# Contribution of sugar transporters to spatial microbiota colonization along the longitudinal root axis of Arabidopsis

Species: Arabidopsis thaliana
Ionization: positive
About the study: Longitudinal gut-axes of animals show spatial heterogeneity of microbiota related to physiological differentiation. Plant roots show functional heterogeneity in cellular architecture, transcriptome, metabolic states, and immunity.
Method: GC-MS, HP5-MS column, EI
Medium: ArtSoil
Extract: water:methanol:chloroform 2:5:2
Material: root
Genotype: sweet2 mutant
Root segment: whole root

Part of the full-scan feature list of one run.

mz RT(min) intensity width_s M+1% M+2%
176.1 5.15 2.8e5 1 18 9
146.1 5.15 1.6e5 1 - -
86.0 5.15 3.3e4 1 - -
191.1 5.15 3.1e4 1 - -
78.0 5.16 1.4e5 1 - -
171.1 5.16 2.4e6 1 18 8
186.1 5.16 1.5e5 1 18 8
64.0 5.16 6.1e4 1 - -
155.0 5.16 5.9e4 1 19 -
100.0 5.16 3.6e4 1 - -
157.0 5.16 2.8e4 1 17 14
141.0 5.16 2.7e4 1 - -
99.0 5.16 2.7e4 1 - -
151.0 5.17 7.0e5 1 15 8
147.1 5.17 3.8e5 2 16 8
258.0 5.17 1.6e5 1 18 9
204.1 5.17 1.4e5 1 19 10
131.0 5.17 1.1e5 1 18 29
110.0 5.17 1.0e5 1 - -
66.0 5.17 7.7e4 1 - -
192.0 5.17 5.1e4 1 18 8
135.0 5.17 4.7e4 1 - -
166.0 5.17 4.0e4 1 12 5
137.0 5.17 3.7e4 1 - -
138.0 5.17 3.6e4 1 - -
88.0 5.17 2.3e4 1 - -
94.6 5.18 4.1e4 1 - -
162.0 5.18 4.1e4 1 14 7
208.0 5.18 2.8e4 1 18 8
184.0 5.36 6.2e5 1 11 4
77.0 5.36 4.3e5 2 12 -
134.0 5.36 4.3e5 1 10 4
214.0 5.36 3.2e5 1 14 4
229.1 5.36 1.3e5 1 14 5
103.1 5.36 1.0e5 1 14 7
143.0 5.36 7.8e4 1 10 5
69.0 5.36 6.0e4 2 - -
140.0 5.36 5.5e4 1 6 -
120.1 5.36 4.2e4 1 13 4
110.0 5.36 3.1e4 3 - -
118.0 5.36 2.7e4 1 - -
73.1 5.39 3.9e5 3 11 -
200.1 5.39 3.7e5 1 12 4
108.0 5.39 4.6e4 1 10 -
89.0 5.39 4.3e4 1 - -
199.0 5.39 3.4e4 2 - -
88.1 5.39 3.2e4 2 - -
80.0 5.39 2.8e4 1 - -
147.1 5.40 3.5e5 2 16 8
191.1 5.40 5.7e4 1 19 12
103.0 5.40 3.7e4 2 - -
133.0 5.41 2.2e4 2 - -
221.1 5.41 2.2e5 1 24 13
281.0 5.41 1.2e5 1 29 17
263.1 5.42 5.8e4 1 28 -
113.0 5.60 3.0e4 1 12 9
281.0 5.64 8.2e4 1 27 19
131.1 5.88 6.2e4 1 14 11
152.0 5.95 3.1e5 1 13 4
166.1 5.95 4.5e4 1 - -
167.1 5.95 3.7e4 1 20 5
207.0 5.97 7.2e5 1 21 13
73.1 5.97 2.4e5 2 9 -
295.1 5.97 2.3e5 1 29 17
191.0 5.97 3.7e4 1 22 -
279.1 5.97 2.7e4 1 30 21
207.0 6.17 5.6e5 1 21 13
73.1 6.17 2.1e5 2 10 -
191.0 6.17 2.8e4 1 22 -
295.1 6.17 1.6e5 1 30 19
199.0 6.20 5.5e4 1 12 4
184.0 6.20 4.6e4 2 11 5
147.0 6.23 3.0e5 2 16 9
117.1 6.23 1.9e5 1 13 5
73.1 6.23 1.8e5 2 10 -
190.1 6.23 6.2e4 1 - -
191.1 6.23 5.6e4 1 23 9
66.0 6.23 2.3e4 1 - -
173.1 6.33 2.5e4 2 17 -
72.1 6.51 4.1e4 1 - -
201.1 6.63 4.8e4 2 17 6
116.1 6.70 2.1e5 1 12 5
240.0 6.87 3.8e4 1 18 10
225.0 6.87 3.7e4 1 25 12
155.0 6.87 3.3e4 2 18 9
332.1 6.87 2.4e4 1 27 16
102.1 6.88 5.0e4 1 - -
169.1 6.89 3.9e4 2 13 -
154.1 6.89 3.7e4 2 - -
83.1 6.89 3.5e4 2 10 -
97.1 6.89 3.4e4 2 12 6
281.0 6.92 4.1e4 1 27 19
169.1 6.95 4.2e4 1 12 -
83.1 6.95 3.7e4 2 - -
154.1 6.95 3.7e4 2 11 -
97.1 6.95 3.3e4 2 14 -
84.1 7.00 7.4e4 2 8 -
265.1 7.00 5.5e4 2 17 5
226.1 7.00 4.0e4 2 15 5
183.1 7.00 3.6e4 2 - -
152.0 7.09 7.0e4 2 14 5
167.1 7.09 2.6e4 2 17 7
147.1 7.14 2.0e6 2 17 8
73.1 7.14 1.2e6 2 10 11
133.0 7.14 6.7e5 1 17 8
220.1 7.14 5.1e5 1 19 9
235.1 7.14 4.8e5 1 20 9
146.1 7.14 2.8e5 1 - -
160.0 7.14 1.7e5 1 16 26
86.0 7.14 1.5e5 2 14 15
100.0 7.14 1.3e5 2 12 19
72.1 7.14 1.3e5 2 - -
131.0 7.14 1.2e5 2 - -
89.0 7.14 1.2e5 2 10 6
103.0 7.14 9.5e4 2 13 15
205.1 7.14 8.7e4 1 19 11
190.1 7.14 8.2e4 2 20 9
174.0 7.14 5.6e4 1 - -
117.0 7.14 4.4e4 2 - -
132.0 7.14 4.2e4 2 - -
119.0 7.14 3.9e4 1 15 7
163.0 7.14 3.4e4 1 - -
70.0 7.14 3.0e4 2 - -
355.1 7.16 4.6e4 1 36 25
267.0 7.16 3.8e4 1 27 18
155.0 7.17 6.5e4 1 14 11
86.1 7.28 1.0e5 1 7 -
180.1 7.47 1.4e5 1 15 5
165.0 7.47 4.4e4 1 15 6
70.1 7.52 2.5e4 2 9 -
281.0 7.52 2.3e5 1 29 17
147.1 7.52 1.9e5 2 16 9
73.1 7.52 9.6e4 2 12 -
265.0 7.52 2.5e4 1 28 25
207.0 7.52 2.3e4 2 22 14
369.1 7.52 8.8e4 1 39 23
86.1 7.52 7.8e4 1 9 -
241.0 7.57 1.3e5 1 17 9
132.1 7.68 4.9e5 2 12 -
73.1 7.68 3.2e5 2 10 -
89.0 7.68 6.2e4 2 11 6
102.1 7.68 5.1e4 2 - -
176.1 7.68 3.2e4 1 20 10
211.0 7.69 5.7e4 1 15 8
253.0 7.69 2.3e4 1 22 9
228.1 7.93 4.7e4 1 13 5
184.0 7.93 2.5e4 2 13 6
281.0 7.96 1.0e5 1 28 19
369.1 7.97 3.7e4 1 38 23
73.1 7.99 1.4e5 2 11 -
144.1 8.00 5.0e5 1 14 5
218.1 8.00 1.2e5 2 23 10
100.1 8.00 2.2e4 2 - -
281.0 8.16 1.4e5 1 26 17
369.1 8.16 4.7e4 1 38 23
147.1 8.19 2.0e5 3 16 8
189.1 8.19 1.1e5 2 18 9
171.1 8.19 9.6e4 2 17 17
106.1 8.27 3.1e4 2 - -
180.1 8.28 6.4e4 2 16 6
73.1 8.28 9.8e4 2 10 -
117.0 8.28 4.9e4 1 14 8
116.1 8.28 2.2e4 1 - -
131.1 8.28 5.7e4 1 12 10
179.0 8.33 6.4e4 1 - -
135.0 8.33 3.1e4 1 16 5
105.0 8.33 3.1e4 1 - -
132.1 8.45 3.6e4 2 18 -
116.0 8.45 3.2e4 2 - -
201.1 8.46 3.7e4 1 16 6
117.0 8.46 2.3e4 2 - -
131.1 8.50 2.5e4 2 - -
84.1 8.52 2.5e4 1 8 -
174.1 8.57 2.7e5 1 18 8
100.0 8.57 3.1e4 1 14 10
86.0 8.57 2.4e4 1 14 7
73.1 8.57 6.9e4 2 9 -
158.1 8.62 2.7e5 1 14 4
218.1 8.65 4.5e4 1 - -
299.1 8.66 8.4e6 2 - -
205.1 8.66 2.3e5 2 23 -
117.0 8.66 8.7e4 2 15 -
103.0 8.66 7.4e4 2 - -
73.1 8.66 1.8e6 2 9 7
133.0 8.66 5.4e5 2 17 -
147.1 8.66 5.1e5 2 17 11
191.0 8.66 4.1e5 2 21 -
135.0 8.66 1.9e5 2 13 -
151.0 8.66 1.1e5 2 12 13
119.0 8.66 7.1e4 2 - -
177.0 8.66 6.1e4 2 - -
165.0 8.66 4.9e4 2 18 -
105.0 8.66 3.5e4 2 16 -
132.1 8.66 2.9e4 2 - -
163.0 8.66 2.7e4 2 21 -
166.9 8.66 2.5e4 2 14 12
300.1 8.66 3.8e6 2 - -
314.1 8.66 2.9e6 2 27 15
301.1 8.66 2.2e6 2 18 5
283.1 8.66 9.0e5 2 24 15
